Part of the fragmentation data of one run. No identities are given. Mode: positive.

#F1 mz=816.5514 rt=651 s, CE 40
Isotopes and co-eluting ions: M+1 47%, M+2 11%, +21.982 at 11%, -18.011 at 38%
57.0706 15%
67.0549 19%
69.0707 9%
71.0861 11%
79.0548 16%
81.0703 17%
85.1014 5%
86.0968 16%
91.0547 16%
93.0702 13%
95.0860 15%
100.8562 4%
105.0705 9%
109.1015 8%
119.0853 7%
120.9663 83%
124.9996 7%
157.1012 4%
164.0081 82%
179.9825 5%
184.0732 50%
185.0759 6%
367.1941 6%
377.7213 4%
489.2299 5%
632.2995 6%
653.5521 13%
675.5310 100%
773.5076 48%
816.5452 56%

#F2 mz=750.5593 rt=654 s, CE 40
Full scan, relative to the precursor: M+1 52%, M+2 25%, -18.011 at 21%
88.1126 100%

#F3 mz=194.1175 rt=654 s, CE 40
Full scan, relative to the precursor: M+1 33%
58.0659 20%
107.0494 18%
135.0440 84%
176.1060 4%
194.1173 100%

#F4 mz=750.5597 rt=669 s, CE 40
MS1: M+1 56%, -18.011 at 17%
88.1126 100%

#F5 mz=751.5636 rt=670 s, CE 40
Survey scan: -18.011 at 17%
88.1126 100%
89.1159 12%

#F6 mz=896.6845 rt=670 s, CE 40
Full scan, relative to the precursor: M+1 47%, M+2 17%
86.0969 28%
124.9999 20%
184.0730 100%
838.6324 13%

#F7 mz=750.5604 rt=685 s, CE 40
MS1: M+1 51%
88.1126 100%

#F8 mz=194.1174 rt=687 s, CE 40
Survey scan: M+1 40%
58.0659 29%
107.0495 18%
133.0648 3%
134.0959 4%
135.0439 86%
148.1114 7%
152.0704 8%
176.1064 7%
194.1171 100%

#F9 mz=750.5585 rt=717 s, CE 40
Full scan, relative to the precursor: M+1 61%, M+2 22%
88.1126 100%

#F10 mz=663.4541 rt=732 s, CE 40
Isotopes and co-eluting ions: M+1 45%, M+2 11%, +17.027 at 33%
57.0708 41%
60.0622 5%
81.0705 5%
147.1173 8%
172.1226 5%
251.0470 17%
265.3131 5%
304.9662 4%
327.0772 100%
383.1397 82%
428.0968 5%
439.2020 79%
495.2638 53%
551.3274 61%
600.2269 5%
607.3911 60%
663.4507 22%

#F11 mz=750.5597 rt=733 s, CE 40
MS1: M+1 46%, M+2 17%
88.1126 100%

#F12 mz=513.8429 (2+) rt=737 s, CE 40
87.0840 12%
88.1125 21%
93.7641 14%
96.5881 26%
102.0920 11%
102.1283 13%
117.6343 12%
120.0580 12%
123.3534 12%
165.8275 14%
208.8826 35%
254.8878 13%
267.7977 14%
271.4932 12%
285.8159 29%
287.8314 12%
292.0327 12%
296.8068 13%
301.8103 19%
302.8191 16%
308.8066 27%
312.8021 13%
314.8188 21%
318.7570 21%
318.7902 100%
330.8125 25%
336.8015 86%
363.7894 66%
381.7980 34%
408.7851 57%
426.7967 47%
458.6080 15%
471.7933 76%
489.8067 69%
508.3911 13%
836.6021 14%

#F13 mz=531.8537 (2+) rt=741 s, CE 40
74.2092 53%
88.1126 100%
110.2553 48%
112.0927 42%
152.3638 44%
162.5876 46%
252.7846 49%
320.5271 49%
355.4629 50%

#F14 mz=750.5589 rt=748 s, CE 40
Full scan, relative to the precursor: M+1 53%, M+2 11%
88.1126 100%

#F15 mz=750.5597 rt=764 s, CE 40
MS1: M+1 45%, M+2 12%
88.1126 100%

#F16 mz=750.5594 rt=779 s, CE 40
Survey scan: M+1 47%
88.1126 100%

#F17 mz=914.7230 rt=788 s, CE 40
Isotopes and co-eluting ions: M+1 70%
88.1126 100%
184.0733 6%

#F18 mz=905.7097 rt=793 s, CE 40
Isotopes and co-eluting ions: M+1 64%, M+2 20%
67.0550 5%
79.0549 5%
91.0546 4%
102.1281 100%
184.0727 7%
385.2724 28%
420.3212 9%

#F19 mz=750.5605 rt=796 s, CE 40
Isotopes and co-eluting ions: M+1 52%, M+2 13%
86.0969 5%
88.1126 100%
184.0730 18%

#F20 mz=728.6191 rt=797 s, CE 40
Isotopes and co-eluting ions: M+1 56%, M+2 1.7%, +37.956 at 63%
59.0611 5%
60.0816 100%
337.2722 5%

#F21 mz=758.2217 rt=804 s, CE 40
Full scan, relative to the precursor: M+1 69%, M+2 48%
73.0475 76%
86.0969 13%
91.0578 73%
124.9999 10%
149.0447 42%
167.0551 33%
184.0730 55%
221.0838 17%
225.0424 35%
227.0214 7%
239.0943 18%
266.9984 14%
268.9778 8%
281.0503 31%
283.0298 16%
285.0086 12%
295.1016 4%
299.0609 100%
324.9860 6%
341.0170 9%
342.9946 5%
344.9754 23%
355.0691 22%
359.0275 32%
415.0353 18%
429.0872 25%
503.1060 19%

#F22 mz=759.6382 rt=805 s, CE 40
60.0816 4%
73.0475 36%
86.0969 26%
91.0578 34%
124.9998 22%
149.0446 17%
167.0551 14%
184.0730 100%
221.0837 6%
225.0423 13%
226.0425 5%
239.0942 8%
266.9981 4%
281.0500 10%
282.0509 6%
283.0266 5%
299.0609 31%
300.0613 16%
344.9760 6%
355.0697 5%
356.0698 6%
359.0273 8%
360.0269 7%
415.0334 4%
416.0368 5%
429.0878 4%
430.0873 7%
504.1068 5%

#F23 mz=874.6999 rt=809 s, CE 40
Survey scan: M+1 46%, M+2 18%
86.0970 27%
124.9998 19%
184.0730 100%
816.6445 11%

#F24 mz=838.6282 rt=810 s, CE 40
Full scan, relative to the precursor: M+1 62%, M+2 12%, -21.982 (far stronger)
60.0816 6%
67.0551 17%
69.0707 17%
71.0737 26%
71.0862 10%
79.0545 5%
81.0705 21%
83.0860 8%
85.1019 4%
86.0970 98%
88.1127 5%
93.0703 6%
95.0861 17%
97.1017 8%
109.1014 15%
124.9998 22%
146.9816 95%
184.0731 100%
186.0788 5%
633.5814 12%
655.5627 49%
655.6645 5%
779.5535 56%
838.6246 66%

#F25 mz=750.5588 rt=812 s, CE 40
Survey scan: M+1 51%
88.1126 100%

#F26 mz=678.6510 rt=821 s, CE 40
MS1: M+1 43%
59.0612 100%

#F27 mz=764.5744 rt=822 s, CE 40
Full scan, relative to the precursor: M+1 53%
60.0816 9%
102.1280 100%

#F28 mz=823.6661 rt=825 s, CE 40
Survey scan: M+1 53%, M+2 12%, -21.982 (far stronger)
71.0729 14%
86.0970 72%
146.9816 35%
184.0730 5%
378.3726 5%
640.5993 49%
764.5913 100%
823.6625 55%

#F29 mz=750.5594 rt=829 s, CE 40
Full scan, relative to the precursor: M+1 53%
88.1126 100%

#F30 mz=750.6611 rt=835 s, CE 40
88.1126 100%

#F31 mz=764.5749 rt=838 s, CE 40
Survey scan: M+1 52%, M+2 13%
60.0816 9%
102.1281 100%

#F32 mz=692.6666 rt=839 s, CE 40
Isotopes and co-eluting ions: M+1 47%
59.0613 100%

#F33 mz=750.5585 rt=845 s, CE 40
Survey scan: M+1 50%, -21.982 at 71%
88.1126 100%

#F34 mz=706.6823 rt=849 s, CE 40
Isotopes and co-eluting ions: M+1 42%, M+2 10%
59.0612 100%

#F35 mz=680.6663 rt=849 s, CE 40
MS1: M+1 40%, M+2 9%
59.0612 100%
88.1125 22%

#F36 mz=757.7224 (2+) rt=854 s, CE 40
109.1015 20%
149.0450 27%
152.5638 16%
158.1989 15%
184.0728 52%
197.9639 19%
227.1280 26%
299.0620 58%
605.6318 19%
606.6145 65%
616.6060 21%
670.6146 100%

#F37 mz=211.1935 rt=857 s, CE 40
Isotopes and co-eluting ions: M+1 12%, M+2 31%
88.1126 100%

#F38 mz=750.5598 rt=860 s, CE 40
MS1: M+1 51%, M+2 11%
60.0816 11%
88.1125 100%

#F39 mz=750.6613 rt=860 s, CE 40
60.0816 12%
88.1126 100%

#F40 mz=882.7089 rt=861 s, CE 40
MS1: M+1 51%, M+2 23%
68.9710 33%
81.0706 54%
88.1126 100%
102.1278 41%
150.8801 35%
184.0726 100%
205.1219 45%
342.9046 41%
382.2299 36%
757.3041 40%
818.3948 50%

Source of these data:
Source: Mus musculus
Instrument: Thermo Q Exactive Plus Orbitrap
Sample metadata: genotype: Fgf21 floxed control (wild type); material: heart; time: 2 weeks post-surgery; method: positive ion mode, reversed phase C18; treatment: sham surgery (control); chromatography: Reversed phase; ACQUITY UPLC CSH C18 (100 x 2.1mm,1.7um)
Title: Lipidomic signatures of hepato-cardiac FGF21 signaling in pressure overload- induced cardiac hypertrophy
